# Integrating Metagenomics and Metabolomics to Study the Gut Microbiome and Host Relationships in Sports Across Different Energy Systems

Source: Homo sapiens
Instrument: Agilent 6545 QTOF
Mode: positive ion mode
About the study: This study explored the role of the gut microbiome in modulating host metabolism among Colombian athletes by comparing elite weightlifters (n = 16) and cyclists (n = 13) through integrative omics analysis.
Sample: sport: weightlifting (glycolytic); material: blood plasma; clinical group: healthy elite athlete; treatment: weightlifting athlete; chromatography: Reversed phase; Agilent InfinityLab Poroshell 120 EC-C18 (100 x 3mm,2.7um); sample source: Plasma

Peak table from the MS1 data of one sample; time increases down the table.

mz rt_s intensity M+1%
791.614 938 1.5e3 -
735.574 939 6.2e3 -
821.590 939 3.1e3 -
184.111 939 2.3e3 -
801.044 939 1.9e3 -
431.387 940 4.5e3 -
728.563 940 2.8e3 -
451.379 940 2.2e3 -
848.596 940 1.6e3 -
393.322 940 1.5e3 -
349.295 940 1.4e3 -
846.632 941 1.7e3 -
755.606 941 1.6e3 -
730.571 942 2.6e3 -
469.422 942 2.3e3 -
59.049 943 3.8e3 -
619.492 943 3.3e3 50
800.647 943 2.3e3 -
929.482 943 2.3e3 -
564.439 943 2.0e3 -
449.362 943 1.9e3 -
922.472 943 1.3e3 -
430.383 944 7.6e3 -
862.500 944 3.2e3 60
550.630 944 2.9e3 -
829.611 944 2.7e3 -
753.558 944 2.5e3 -
754.628 944 1.8e3 -
748.612 945 2.1e3 -
773.540 945 1.7e3 -
540.445 945 1.7e3 -
866.510 945 1.3e3 -
820.587 946 5.1e3 -
163.148 946 2.5e3 -
352.340 946 1.8e3 -
767.536 947 3.2e3 -
105.070 947 1.9e3 -
802.589 947 1.9e3 -
133.102 947 1.6e3 -
741.559 948 2.1e3 -
850.464 948 2.0e3 -
746.657 948 1.8e3 -
451.379 949 8.5e3 -
291.232 949 4.2e3 -
821.588 949 3.2e3 -
700.563 949 2.1e3 -
776.618 949 1.6e3 -
379.285 950 6.4e3 -
405.374 950 5.1e3 -
539.432 950 4.3e3 -
540.439 950 2.8e3 -
842.488 950 1.6e3 -
398.233 950 1.5e3 -
757.684 951 2.4e3 -
899.496 951 2.3e3 -
764.626 951 1.4e3 -
862.633 951 1.3e3 -
772.618 952 8.3e3 -
184.170 952 3.0e3 -
774.662 952 2.1e3 -
758.360 952 2.0e3 -
468.391 952 1.4e3 -
198.185 953 3.2e3 -
114.091 953 3.0e3 -
226.217 953 2.9e3 -
123.117 953 2.8e3 -
111.117 953 2.1e3 -
748.577 953 2.0e3 -
755.602 953 1.8e3 -
722.556 953 1.7e3 -
825.656 953 1.5e3 -
752.623 953 1.5e3 -
406.371 954 4.5e3 -
391.357 954 4.2e3 -
315.163 954 3.8e3 -
577.389 954 3.0e3 -
730.594 954 2.8e3 -
293.175 954 2.8e3 -
549.451 954 2.5e3 -
135.117 954 2.5e3 -
561.488 954 2.4e3 -
741.565 954 2.3e3 -
776.565 954 2.1e3 -
816.657 954 1.8e3 -
850.608 954 1.6e3 -
748.521 954 1.6e3 -
578.488 954 1.5e3 -
354.194 955 7.9e3 -
844.527 955 7.7e3 58
565.405 955 6.2e3 43
395.221 955 6.0e3 -
356.190 955 3.5e3 -
753.586 955 3.5e3 -
815.575 955 3.5e3 -
776.522 955 2.9e3 71
1070.732 955 2.8e3 -
740.558 955 2.8e3 -
441.298 955 2.6e3 -
535.400 955 2.5e3 -
728.561 955 2.5e3 -
69.070 955 2.4e3 -
844.616 955 2.0e3 -
360.324 956 5.9e3 -
128.107 956 4.1e3 -
303.305 956 3.8e3 -
219.175 956 3.6e3 -
97.102 956 3.5e3 -
142.123 956 2.7e3 -
826.553 956 2.6e3 -
107.086 956 2.5e3 -
139.112 956 2.5e3 -
776.601 956 2.3e3 -
813.553 956 1.9e3 -
801.617 956 1.9e3 -
791.625 956 1.8e3 -
852.561 956 1.5e3 -
789.673 957 3.6e3 -
240.233 957 3.0e3 -
268.264 957 2.9e3 -
254.248 957 2.7e3 -
100.075 957 2.5e3 -
282.280 957 2.4e3 -
296.296 957 2.4e3 -
149.133 957 1.9e3 -
829.680 957 1.7e3 -
801.044 957 1.6e3 -
849.652 957 1.6e3 -
735.605 958 1.6e3 -
848.611 958 1.6e3 -
628.377 958 1.4e3 -
775.603 959 4.4e3 -
133.102 959 2.5e3 -
403.358 959 2.0e3 -
802.685 959 1.9e3 -
116.972 959 1.6e3 -
861.617 959 1.4e3 -
835.725 959 1.3e3 -
332.353 959 1.3e3 -
557.458 960 7.4e3 -
747.608 960 5.2e3 -
299.259 960 3.3e3 -
119.086 960 2.5e3 -
775.636 960 1.9e3 -
827.547 960 1.7e3 -
816.700 961 1.6e3 -
757.505 961 1.5e3 -
813.047 961 1.4e3 -
537.413 962 2.8e3 -
212.238 962 2.3e3 -
863.505 962 2.1e3 -
135.044 962 1.5e3 -
700.524 963 4.3e3 -
865.527 963 2.4e3 -
757.669 963 2.1e3 -
830.691 963 1.8e3 -
686.545 964 3.6e3 -
230.249 964 1.9e3 -
823.469 964 1.7e3 -
921.472 964 1.6e3 -
284.296 965 7.1e3 -
614.600 965 5.2e3 -
801.684 965 2.9e3 -
415.359 965 2.7e3 -
150.027 965 2.5e3 -
803.604 965 1.8e3 -
597.511 965 1.8e3 -
852.558 965 1.7e3 -
909.514 965 1.5e3 -
813.777 965 1.2e3 -
491.372 966 5.6e3 -
582.548 966 5.6e3 -
433.368 966 4.9e3 39
617.474 966 3.6e3 -
822.597 966 3.5e3 62
848.649 966 2.3e3 -
638.573 966 2.3e3 -
846.637 966 2.0e3 -
749.554 966 1.9e3 -
763.651 966 1.7e3 -
791.643 966 1.7e3 -
777.585 966 1.6e3 -
824.557 967 8.3e3 -
741.532 967 6.0e3 -
523.437 967 5.9e3 -
642.516 967 5.2e3 -
835.662 967 5.1e3 -
656.496 967 4.9e3 -
341.179 967 4.8e3 -
816.626 967 4.2e3 64
477.395 967 3.1e3 -
740.554 967 2.7e3 -
689.494 967 2.7e3 -
844.626 967 2.6e3 -
533.457 967 2.6e3 -
778.570 967 2.6e3 -
755.576 967 2.6e3 -
831.634 967 2.4e3 -
856.633 967 2.2e3 -
517.389 967 1.9e3 -
746.509 967 1.6e3 -
802.595 967 1.6e3 -
573.452 967 1.4e3 -
848.552 968 8.4e3 60
575.467 968 8.2e3 -
833.645 968 7.4e3 -
858.597 968 6.7e3 45
615.460 968 5.5e3 40
750.545 968 5.5e3 -
593.478 968 5.4e3 -
753.582 968 4.4e3 -
751.549 968 4.3e3 -
391.344 968 3.6e3 -
447.347 968 3.5e3 -
420.320 968 3.4e3 -
741.555 968 3.2e3 -
826.566 968 2.9e3 -
776.523 968 2.7e3 -
283.264 968 2.7e3 -
265.253 968 2.5e3 -
756.633 968 2.4e3 -
842.604 968 2.3e3 -
765.565 968 2.1e3 -
408.369 968 2.0e3 -
768.495 968 2.0e3 -
139.111 968 1.8e3 -
840.514 968 1.7e3 -
589.445 968 1.7e3 -
575.502 968 1.7e3 -
779.584 968 1.6e3 -
875.650 968 1.4e3 -
814.537 969 6.0e3 62
823.639 969 3.3e3 -
816.641 969 2.8e3 -
764.595 969 2.6e3 -
920.468 969 2.2e3 -
850.667 969 2.2e3 -
678.562 969 2.0e3 -
748.537 969 1.9e3 -
540.445 969 1.5e3 -
598.490 970 6.9e3 -
667.479 970 4.6e3 83
765.548 970 2.1e3 -
405.373 971 7.5e3 30
612.469 971 5.5e3 -
121.028 971 2.8e3 -
645.466 972 5.6e3 -
677.560 972 4.7e3 -
747.572 972 3.9e3 -
423.384 972 2.6e3 -
828.680 972 2.2e3 73
735.616 972 1.6e3 -
554.463 973 6.8e3 -
535.398 973 5.2e3 -
800.613 973 3.0e3 -
816.700 973 1.6e3 -
770.523 973 1.5e3 -
764.627 973 1.5e3 -
773.624 974 5.3e3 52
263.237 974 4.0e3 -
770.662 974 2.5e3 -
80.940 974 2.1e3 -
510.437 975 7.0e3 -
568.443 975 6.6e3 -
317.269 975 5.5e3 -
558.473 975 5.4e3 -
299.259 975 5.2e3 -
253.253 975 3.7e3 -
81.070 975 2.0e3 -
658.519 975 1.5e3 -
857.718 975 1.2e3 -
466.410 976 5.2e3 -
441.322 976 4.5e3 -
743.543 976 1.7e3 -
825.611 976 1.6e3 -
929.484 976 1.3e3 -
159.065 977 6.8e3 -
626.573 977 2.8e3 -
590.455 977 2.6e3 -
520.426 977 2.2e3 -
744.675 977 1.8e3 -
921.473 977 1.7e3 -
866.507 977 1.5e3 -
495.405 978 7.9e3 -
523.437 978 6.9e3 50
477.396 978 3.8e3 -
309.279 978 3.7e3 -
855.580 978 2.8e3 -
517.388 978 2.6e3 -
282.053 978 2.4e3 -
62.929 978 1.9e3 -
922.473 978 1.7e3 -
823.605 978 1.6e3 -
872.553 978 1.5e3 -
864.509 978 1.4e3 -
551.467 978 1.4e3 -
849.653 978 1.4e3 -
371.102 978 6.4e3 36
524.416 978 6.1e3 -
297.083 978 5.8e3 -
552.197 978 4.8e3 47
595.137 978 2.5e3 -
77.941 978 2.1e3 -
778.581 978 2.1e3 -
541.449 978 2.1e3 -
748.614 978 2.1e3 -
750.600 978 1.6e3 -
887.518 978 1.5e3 -
284.295 979 7.4e3 -
594.484 979 3.2e3 -
445.120 979 2.4e3 -
754.599 979 2.3e3 -
1037.782 979 1.5e3 -
281.052 980 8.4e3 -
642.631 980 4.9e3 50
799.668 980 3.6e3 -
773.649 980 3.1e3 -
764.557 980 2.8e3 -
720.554 980 2.5e3 -
85.101 980 2.0e3 -
761.398 980 1.9e3 -
840.518 980 1.6e3 -
794.062 980 1.5e3 -
197.190 981 2.6e3 -
628.514 981 2.3e3 -
85.941 981 2.1e3 -
422.304 981 2.1e3 -
851.570 981 1.8e3 -
116.972 981 1.6e3 -
772.697 981 1.5e3 -
540.449 981 1.4e3 -
480.391 982 7.0e3 -
734.618 982 2.6e3 -
748.530 982 2.1e3 -
573.450 982 2.0e3 -
739.883 982 1.6e3 -
548.900 983 4.3e3 44
1096.796 983 3.9e3 -
852.250 983 3.0e3 -
743.619 983 2.2e3 -
339.366 983 1.6e3 -
850.252 984 3.9e3 -
177.112 984 2.5e3 -
558.469 984 2.1e3 -
779.580 984 1.6e3 -
452.395 985 3.6e3 -
526.888 985 2.7e3 -
619.489 985 1.9e3 -
758.289 985 1.6e3 -
1052.769 986 5.0e3 51
851.252 986 3.5e3 -
527.390 986 3.2e3 -
372.294 986 2.8e3 -
742.621 986 2.7e3 -
184.110 986 1.6e3 -
577.523 986 1.5e3 -
436.365 987 5.3e3 -
842.491 987 1.8e3 -
818.649 987 1.7e3 -
631.482 987 1.7e3 -
853.252 987 1.6e3 -
536.166 987 1.6e3 -
355.070 988 7.8e3 -
614.163 988 5.5e3 46
728.578 988 4.2e3 -
778.576 988 2.3e3 -
725.608 988 2.2e3 -
435.368 988 2.0e3 -
831.635 988 1.9e3 -
794.714 988 1.7e3 -
523.436 989 7.9e3 -
1008.741 989 5.1e3 67
504.874 989 3.9e3 -
610.505 989 2.3e3 -
441.321 989 1.7e3 -
517.388 990 4.7e3 -
814.572 990 3.9e3 62
835.660 990 3.7e3 -
816.637 990 2.7e3 -
850.563 990 2.6e3 -
992.740 990 2.5e3 -
753.557 990 2.4e3 -
617.475 991 8.5e3 38
797.589 991 7.1e3 -
267.268 991 5.9e3 -
491.374 991 4.8e3 59
359.317 991 4.1e3 -
95.086 991 3.6e3 -
766.652 991 3.0e3 -
816.630 991 2.8e3 -
753.564 991 2.7e3 -
97.101 991 2.3e3 -
549.452 991 2.2e3 -
283.263 991 1.9e3 -
457.350 991 1.8e3 -
107.086 991 1.7e3 -
964.714 992 5.6e3 -
441.299 992 3.5e3 -
123.117 992 3.1e3 -
589.444 992 2.9e3 -
381.298 992 2.8e3 -
